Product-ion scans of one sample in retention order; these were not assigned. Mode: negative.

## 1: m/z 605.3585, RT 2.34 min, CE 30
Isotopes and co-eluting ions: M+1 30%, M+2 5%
490.327 <100>
578.353 <67>
605.363 <24>
578.329 <21>
480.249 <11>
593.363 <10>
542.324 <8>
464.317 <7>
516.308 <6>
61.988 <4>
578.376 <4>
488.786 <4>

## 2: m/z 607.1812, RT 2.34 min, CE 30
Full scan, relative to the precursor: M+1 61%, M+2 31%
531.169 <100>
563.188 <21>
580.360 <11>
505.177 <4>
580.334 <4>
492.354 <3>

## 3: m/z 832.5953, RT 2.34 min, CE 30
758.574 <100>
832.588 <39>
301.219 <8>
712.533 <7>
711.519 <6>
740.526 <4>
755.585 <4>
770.613 <4>
770.582 <3>
757.603 <3>
711.541 <3>

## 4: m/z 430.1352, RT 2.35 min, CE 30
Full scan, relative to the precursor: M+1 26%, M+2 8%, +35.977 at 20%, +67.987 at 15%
112.039 <100>
61.990 <35>
97.029 <31>
167.032 <15>
59.016 <15>
89.023 <15>
113.022 <12>

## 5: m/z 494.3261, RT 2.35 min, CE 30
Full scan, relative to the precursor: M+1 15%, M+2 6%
494.319 <100>
405.272 <8>
423.288 <7>
283.260 <5>
492.756 <4>
283.274 <1>
436.286 <1>
152.994 <1>
61.990 <1>
78.959 <1>

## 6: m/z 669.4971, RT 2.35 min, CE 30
669.493 <100>
533.172 <60>
609.178 <13>
565.218 <12>
565.186 <12>
557.221 <5>
531.176 <4>
537.195 <3>

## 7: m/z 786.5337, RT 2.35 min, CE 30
712.487 <100>
786.538 <76>
726.540 <44>
712.518 <18>
726.516 <8>
712.533 <8>
303.238 <8>
724.484 <4>

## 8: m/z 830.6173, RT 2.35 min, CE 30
756.591 <100>
830.622 <12>
780.599 <4>
768.584 <3>

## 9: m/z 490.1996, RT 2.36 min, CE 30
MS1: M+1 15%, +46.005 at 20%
308.142 <100>
269.163 <58>
293.278 <45>
61.992 <38>
205.061 <38>

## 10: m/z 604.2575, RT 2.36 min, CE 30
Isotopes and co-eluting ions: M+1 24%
61.989 <100>
577.335 <49>
489.323 <9>
308.198 <7>

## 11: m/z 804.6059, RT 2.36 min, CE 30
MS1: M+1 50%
730.577 <100>
804.608 <8>
281.246 <3>

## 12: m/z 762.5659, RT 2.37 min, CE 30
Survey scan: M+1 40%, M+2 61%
688.527 <100>
239.201 <4>

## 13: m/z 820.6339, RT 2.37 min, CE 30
746.557 <100>
699.489 <38>
758.572 <28>
746.592 <26>
673.471 <13>
745.555 <9>
743.556 <9>
743.531 <8>
419.252 <7>
770.560 <6>
688.513 <6>
700.534 <5>
281.249 <5>
820.638 <4>
699.542 <4>
820.623 <4>
700.504 <3>

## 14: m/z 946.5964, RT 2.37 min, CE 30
778.566 <100>
872.575 <72>
772.573 <36>
201.026 <29>
746.579 <28>
919.653 <23>
61.988 <17>
872.595 <15>
153.063 <6>

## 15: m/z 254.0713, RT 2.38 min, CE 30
96.959 <100>
180.032 <74>
59.014 <46>

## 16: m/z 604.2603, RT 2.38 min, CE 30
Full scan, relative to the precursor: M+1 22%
61.989 <100>
308.196 <40>
604.266 <31>
253.093 <18>
307.186 <13>

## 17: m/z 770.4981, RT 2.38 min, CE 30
770.509 <100>
696.487 <39>
325.200 <10>
696.527 <6>
307.270 <6>
614.212 <3>
462.286 <2>

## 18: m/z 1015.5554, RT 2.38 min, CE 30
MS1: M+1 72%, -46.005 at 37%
699.364 <100>
955.542 <60>
397.138 <24>
832.564 <19>
653.316 <17>
681.362 <12>
716.533 <11>
301.219 <11>
790.555 <8>
671.312 <7>
1015.549 <7>
758.578 <6>
273.183 <6>
955.574 <5>
415.144 <5>
868.595 <5>
716.503 <4>
716.551 <4>
681.337 <4>
832.616 <4>
379.102 <3>

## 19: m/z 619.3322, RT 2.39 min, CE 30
436.277 <100>
451.242 <31>
495.246 <16>
451.227 <13>
494.366 <10>
265.147 <10>
253.097 <9>
451.218 <6>

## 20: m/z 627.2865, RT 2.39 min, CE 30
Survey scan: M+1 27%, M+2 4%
627.279 <100>
565.202 <9>
551.186 <9>
595.175 <8>
553.315 <5>
555.183 <5>
533.169 <4>
551.222 <2>
269.187 <2>

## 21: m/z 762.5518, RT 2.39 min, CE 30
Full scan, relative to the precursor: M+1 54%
688.525 <100>
559.474 <11>
702.539 <10>
688.424 <10>
227.200 <5>
239.201 <4>
762.551 <4>
688.589 <3>
688.456 <3>
225.192 <3>

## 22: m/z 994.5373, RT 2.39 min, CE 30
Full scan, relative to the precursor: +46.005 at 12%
994.546 <100>
934.551 <15>
61.988 <3>
397.140 <1>

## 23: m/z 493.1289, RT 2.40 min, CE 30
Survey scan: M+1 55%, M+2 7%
61.989 <100>
457.224 <75>
59.013 <13>

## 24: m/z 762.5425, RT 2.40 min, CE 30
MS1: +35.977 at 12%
688.499 <100>
559.469 <22>
688.555 <13>
762.538 <12>
227.203 <7>
702.539 <6>
480.313 <5>
225.186 <4>
688.418 <4>

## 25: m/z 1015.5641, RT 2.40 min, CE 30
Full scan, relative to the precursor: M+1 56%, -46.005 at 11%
699.359 <100>
955.547 <50>
397.132 <25>
832.569 <22>
681.349 <16>
301.220 <9>
653.323 <7>
832.624 <6>
1015.552 <5>
671.308 <4>
415.150 <4>
699.420 <4>

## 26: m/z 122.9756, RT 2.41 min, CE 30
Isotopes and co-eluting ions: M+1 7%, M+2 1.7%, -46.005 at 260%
79.959 <100>

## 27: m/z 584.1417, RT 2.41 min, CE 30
437.265 <100>
283.266 <65>
168.033 <35>
218.027 <34>
284.252 <8>

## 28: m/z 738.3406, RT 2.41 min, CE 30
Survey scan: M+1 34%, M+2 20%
555.283 <100>
535.476 <3>

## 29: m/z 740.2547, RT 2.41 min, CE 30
557.281 <100>
555.285 <87>
628.220 <83>
690.503 <77>
627.207 <76>
537.486 <62>
557.305 <17>
688.511 <15>
480.299 <12>
658.481 <9>

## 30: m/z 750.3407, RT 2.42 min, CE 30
676.529 <100>
555.287 <13>
303.232 <6>
227.201 <4>

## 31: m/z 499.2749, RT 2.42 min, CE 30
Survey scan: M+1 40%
439.260 <100>
425.247 <86>
214.116 <35>
197.095 <17>
199.120 <8>

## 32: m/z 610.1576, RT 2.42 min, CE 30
536.370 <100>
182.045 <38>
244.051 <27>
437.259 <18>
311.297 <15>
534.159 <15>
242.068 <13>
534.177 <5>
96.961 <4>

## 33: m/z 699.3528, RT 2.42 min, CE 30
397.127 <100>
301.218 <94>
415.134 <55>
496.438 <22>
495.440 <22>
161.051 <17>
639.177 <17>
235.081 <15>
305.088 <14>
496.418 <11>
300.257 <9>
415.175 <7>
397.164 <7>
59.011 <5>
61.988 <4>

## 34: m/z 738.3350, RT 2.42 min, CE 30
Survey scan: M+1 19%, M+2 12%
555.285 <100>
664.466 <4>

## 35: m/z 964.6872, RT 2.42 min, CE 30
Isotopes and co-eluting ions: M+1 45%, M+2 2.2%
904.668 <100>
890.665 <69>
874.688 <48>
874.641 <46>
802.561 <42>
964.689 <38>
842.633 <20>
890.612 <16>
802.586 <15>
555.293 <10>
476.356 <6>
890.840 <4>
555.265 <3>

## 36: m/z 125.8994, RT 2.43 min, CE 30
42.000 <100>

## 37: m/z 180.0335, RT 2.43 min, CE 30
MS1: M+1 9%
96.959 <100>
180.030 <31>

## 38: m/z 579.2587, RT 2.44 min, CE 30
491.324 <100>
464.323 <97>
552.315 <64>
253.101 <29>
170.051 <12>

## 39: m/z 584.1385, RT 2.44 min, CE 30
168.031 <100>
218.026 <97>
510.343 <82>
437.269 <76>
510.360 <31>

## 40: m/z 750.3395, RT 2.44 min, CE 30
676.529 <100>
555.286 <27>
303.229 <8>
555.264 <6>
227.203 <5>
547.476 <4>
744.430 <3>
744.480 <3>
744.508 <3>
676.562 <3>

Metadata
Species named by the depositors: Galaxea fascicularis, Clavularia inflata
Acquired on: ABI Sciex 6600 TripleTOF
Method: HILIC, negative mode
Treatment: control (27 °C)
Time: 72 h
Material: whole coral holobiont
Run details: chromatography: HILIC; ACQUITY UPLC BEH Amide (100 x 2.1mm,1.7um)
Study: Lineage-Specific Thermal Tolerance Mechanisms in Stony and Soft Corals: Insights from Photophysiology and Metabolomics
